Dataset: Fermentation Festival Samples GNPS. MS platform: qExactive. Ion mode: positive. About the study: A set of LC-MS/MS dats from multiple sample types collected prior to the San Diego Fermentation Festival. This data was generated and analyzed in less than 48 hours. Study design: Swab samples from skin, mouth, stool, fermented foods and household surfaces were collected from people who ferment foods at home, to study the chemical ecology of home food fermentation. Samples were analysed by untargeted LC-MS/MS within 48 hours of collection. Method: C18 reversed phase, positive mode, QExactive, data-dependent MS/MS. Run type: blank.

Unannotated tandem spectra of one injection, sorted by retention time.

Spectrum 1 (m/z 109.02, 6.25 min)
109.0652, 48.4
109.0763, 79.2
109.1014, 100.0

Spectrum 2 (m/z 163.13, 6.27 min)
105.0339, 18.2
105.0703, 2.1
107.0703, 2.5
109.8847, 1.0
116.9663, 26.4
117.0704, 1.8
117.9295, 1.0
121.0652, 2.2
123.0800, 1.3
130.0651, 1.6
132.0809, 4.7
135.0798, 1.8
135.1169, 1.7
139.9819, 100.0
145.0651, 7.2

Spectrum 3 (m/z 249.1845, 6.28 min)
118.0777, 4.6
150.0674, 20.5
160.1246, 6.9
161.0958, 100.0
193.1226, 5.2
249.1841, 17.1

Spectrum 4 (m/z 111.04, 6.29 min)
111.0441, 69.1
111.0558, 10.6
111.0806, 100.0
111.0917, 40.6

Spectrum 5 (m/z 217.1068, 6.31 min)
101.0600, 4.0
111.0442, 41.2
129.0546, 4.9
129.0698, 14.3
130.0316, 5.5
155.0702, 69.5
173.0808, 63.6
199.0963, 5.5
217.1049, 100.0

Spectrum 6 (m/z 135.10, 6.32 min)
105.0701, 9.5
107.0493, 29.4
107.0856, 100.0

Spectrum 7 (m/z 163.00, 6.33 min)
101.0962, 1.2
105.0337, 21.5
106.0655, 2.0
107.0701, 1.5
107.0857, 1.8
116.9663, 30.7
117.0701, 4.5
121.0650, 2.1
123.0808, 1.5
130.0645, 2.6
132.0807, 7.1
135.0804, 1.3
135.1169, 1.2
139.9819, 100.0
145.0648, 12.4

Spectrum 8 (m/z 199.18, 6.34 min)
100.0759, 50.6
107.0854, 7.3
111.1170, 100.0
117.1021, 5.4
153.0913, 5.6
158.1530, 4.6
170.1609, 4.9
172.9528, 4.6
199.1803, 65.7

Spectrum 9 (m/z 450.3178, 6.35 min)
132.1247, 2.2
146.8464, 2.0
233.9017, 1.8
358.3082, 19.3
360.3228, 100.0
404.3141, 8.1
450.3180, 64.3

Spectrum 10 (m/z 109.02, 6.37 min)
109.0652, 43.5
109.0763, 96.1
109.0838, 12.9
109.1014, 100.0

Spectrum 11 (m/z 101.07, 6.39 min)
101.0603, 47.8
101.0714, 66.6
101.0794, 100.0

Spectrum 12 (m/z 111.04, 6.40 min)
108.1366, 100.0

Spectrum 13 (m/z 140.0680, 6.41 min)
111.9685, 3.7
114.0892, 1.6
116.9660, 10.6
116.9721, 18.2
129.9790, 0.8
140.0680, 100.0

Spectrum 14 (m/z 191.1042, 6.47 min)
101.0602, 13.1
105.9633, 31.9
107.0266, 5.5
116.9665, 11.4
139.9816, 33.3
167.9768, 100.0
173.0957, 7.3
174.1330, 6.5
191.1052, 34.3

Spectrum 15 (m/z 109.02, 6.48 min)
109.0650, 67.3
109.0763, 92.7
109.1015, 100.0

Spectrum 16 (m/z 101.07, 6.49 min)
101.0605, 40.6
101.0714, 81.6
101.0793, 100.0

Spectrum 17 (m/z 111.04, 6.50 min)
101.9502, 69.4
102.9567, 100.0
106.0147, 96.2

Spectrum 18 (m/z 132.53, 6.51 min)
100.9565, 6.4
100.9812, 5.6
105.0702, 33.9
115.9642, 10.6
117.9599, 100.0
118.9599, 7.9
118.9677, 25.6

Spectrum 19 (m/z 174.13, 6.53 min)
118.0651, 3.4
132.0807, 12.8
146.0963, 38.9
174.1274, 100.0

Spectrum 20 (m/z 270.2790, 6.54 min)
158.1537, 58.2
176.1433, 11.7
204.9337, 2.0
212.0840, 11.3
252.1145, 25.0
270.2788, 100.0

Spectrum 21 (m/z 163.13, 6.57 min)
105.0338, 19.5
105.0704, 2.0
106.0653, 2.1
107.0703, 4.3
107.0857, 4.3
116.8736, 1.6
116.9664, 28.3
117.0702, 4.2
121.0649, 4.3
121.1013, 2.5
130.0652, 2.7
132.0805, 9.8
135.0802, 3.1
139.9821, 100.0
145.0647, 19.2

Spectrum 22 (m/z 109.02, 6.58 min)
109.0649, 52.4
109.0762, 95.8
109.0843, 18.9
109.1014, 100.0

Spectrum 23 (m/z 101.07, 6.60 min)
101.0601, 55.3
101.0714, 75.5
101.0793, 100.0
101.1153, 4.1

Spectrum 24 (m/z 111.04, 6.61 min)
102.9566, 100.0

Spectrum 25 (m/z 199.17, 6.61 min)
100.0760, 68.8
111.1170, 100.0
121.1007, 5.1
174.0615, 6.1

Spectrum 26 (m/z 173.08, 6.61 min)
109.1010, 3.5
122.0195, 14.5
131.9298, 53.0
132.0034, 8.9
149.9402, 63.9
150.0142, 35.9
155.0696, 4.4
173.0784, 100.0

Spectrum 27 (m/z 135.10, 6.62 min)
105.0702, 15.1
107.0494, 27.9
107.0858, 100.0

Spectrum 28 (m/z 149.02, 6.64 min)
105.0337, 7.7
107.0858, 0.7
111.0443, 0.8
121.0285, 15.7
121.1014, 2.5
131.0490, 3.6
149.0232, 100.0

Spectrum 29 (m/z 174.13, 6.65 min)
132.0806, 13.3
146.0964, 30.9
167.0611, 3.2
171.9097, 3.6
174.1276, 100.0

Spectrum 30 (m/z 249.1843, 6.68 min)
109.1015, 5.5
150.0675, 25.4
161.0961, 100.0
176.1196, 4.9
249.1843, 19.9

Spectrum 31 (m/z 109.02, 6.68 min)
109.0653, 44.6
109.0762, 100.0
109.0841, 17.4
109.1014, 92.7

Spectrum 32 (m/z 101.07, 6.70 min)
101.0604, 51.3
101.0714, 97.9
101.0794, 100.0

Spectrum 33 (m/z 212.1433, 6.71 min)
120.0808, 34.4
134.8882, 5.7
181.1007, 28.7
212.1436, 100.0

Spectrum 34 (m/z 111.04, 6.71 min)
100.0141, 25.9
102.9565, 100.0
103.9629, 23.6

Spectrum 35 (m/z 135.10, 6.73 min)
105.0702, 8.2
107.0496, 22.9
107.0858, 100.0
113.8791, 3.4

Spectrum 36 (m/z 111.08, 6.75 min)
102.9562, 5.2
111.0806, 100.0

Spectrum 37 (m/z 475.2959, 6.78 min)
251.0459, 45.5
307.1086, 100.0
363.0511, 2.9
363.1716, 86.2

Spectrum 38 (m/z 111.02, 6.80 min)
102.9564, 100.0

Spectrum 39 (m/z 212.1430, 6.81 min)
120.0809, 30.9
178.9178, 4.6
181.1011, 18.5
212.1434, 100.0

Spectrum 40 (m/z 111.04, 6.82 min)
102.9566, 100.0

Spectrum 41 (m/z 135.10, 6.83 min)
105.0701, 8.6
107.0496, 21.5
107.0858, 100.0

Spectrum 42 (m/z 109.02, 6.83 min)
109.0651, 60.3
109.0762, 97.5
109.0844, 19.1
109.1014, 100.0

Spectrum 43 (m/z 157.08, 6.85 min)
111.0810, 3.2
111.1170, 1.5
115.9643, 69.6
121.1014, 2.8
133.9749, 11.4
135.8633, 1.4
139.0751, 2.4
139.1116, 5.0
157.0835, 100.0

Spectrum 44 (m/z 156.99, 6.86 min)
103.0324, 1.5
111.0807, 3.6
115.9642, 100.0
116.9717, 2.0
121.1008, 3.5
133.9750, 16.7
139.0753, 3.2
139.1118, 6.4

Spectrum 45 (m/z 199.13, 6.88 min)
100.0762, 68.4
111.1170, 100.0
158.1537, 25.4
199.1310, 96.0

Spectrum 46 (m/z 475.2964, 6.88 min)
251.0463, 44.0
307.1088, 100.0
363.1713, 87.7
419.2331, 1.3

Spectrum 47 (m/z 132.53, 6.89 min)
101.0116, 3.8
101.9128, 3.9
105.0702, 25.8
115.9645, 6.7
117.9597, 100.0
118.9674, 5.9
122.0187, 6.2

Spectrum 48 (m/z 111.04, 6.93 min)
102.9567, 100.0

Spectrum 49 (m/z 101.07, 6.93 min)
101.0604, 53.7
101.0714, 84.7
101.0794, 100.0

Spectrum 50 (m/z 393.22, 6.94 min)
109.8745, 1.5
135.0817, 1.6
137.8253, 1.7
149.0233, 42.0
150.0265, 37.8
151.0280, 20.4
168.0376, 2.0
217.9507, 1.7
251.9249, 1.6
307.1340, 9.3
309.1508, 27.2
311.1660, 16.4
325.1484, 1.7
327.1602, 20.3
329.1768, 100.0
347.1872, 46.6
352.1944, 2.0

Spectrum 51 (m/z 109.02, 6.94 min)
109.0651, 51.4
109.0763, 100.0
109.0843, 15.4
109.1014, 73.6
